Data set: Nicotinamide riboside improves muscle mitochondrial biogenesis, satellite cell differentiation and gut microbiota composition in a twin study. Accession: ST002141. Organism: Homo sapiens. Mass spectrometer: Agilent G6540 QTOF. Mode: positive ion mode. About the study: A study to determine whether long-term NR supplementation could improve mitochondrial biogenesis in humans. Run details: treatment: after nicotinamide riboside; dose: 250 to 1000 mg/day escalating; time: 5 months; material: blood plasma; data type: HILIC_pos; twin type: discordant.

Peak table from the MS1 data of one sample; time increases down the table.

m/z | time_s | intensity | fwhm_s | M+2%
322.287 | 280 | 6.3e2 | 5 | -
195.185 | 280 | 4.6e2 | 6 | -
250.177 | 281 | 9.6e2 | 5 | -
203.064 | 281 | 4.4e2 | 6 | -
173.078 | 282 | 1.7e3 | 2 | -
217.105 | 282 | 1.6e3 | 15 | -
261.131 | 282 | 4.8e2 | 18 | -
559.517 | 282 | 4.7e2 | 4 | -
1586.695 | 282 | 2.0e3 | 9 | -
399.307 | 282 | 1.4e3 | 7 | -
355.281 | 282 | 1.1e3 | 12 | -
1247.257 | 282 | 5.4e2 | 4 | -
443.333 | 283 | 1.2e3 | 10 | -
413.321 | 283 | 8.6e2 | 9 | -
771.853 | 283 | 7.2e2 | 12 | -
804.845 | 283 | 6.5e2 | 8 | -
500.903 | 283 | 5.5e2 | 6 | -
941.313 | 283 | 5.0e2 | 4 | -
575.412 | 283 | 4.1e2 | 4 | -
89.290 | 283 | 3.7e2 | 6 | -
140.069 | 283 | 1.6e3 | 4 | -
907.325 | 283 | 6.3e2 | 8 | -
531.385 | 283 | 5.6e2 | 5 | -
1587.193 | 283 | 5.2e2 | 7 | -
296.944 | 283 | 3.9e2 | 3 | -
517.370 | 283 | 3.9e2 | 4 | -
304.101 | 284 | 1.0e3 | 4 | -
1519.710 | 284 | 6.5e2 | 9 | -
65.770 | 284 | 3.8e2 | 4 | -
132.003 | 285 | 1.9e3 | 6 | -
975.814 | 285 | 8.7e2 | 10 | -
1451.727 | 285 | 7.8e2 | 11 | -
501.374 | 285 | 5.6e2 | 5 | -
736.851 | 285 | 5.2e2 | 5 | -
499.904 | 285 | 9.9e2 | 10 | -
429.319 | 285 | 8.8e2 | 5 | -
635.877 | 285 | 7.9e2 | 9 | -
1144.776 | 286 | 1.3e3 | 11 | -
1043.800 | 286 | 1.1e3 | 9 | -
1349.241 | 286 | 6.6e2 | 8 | -
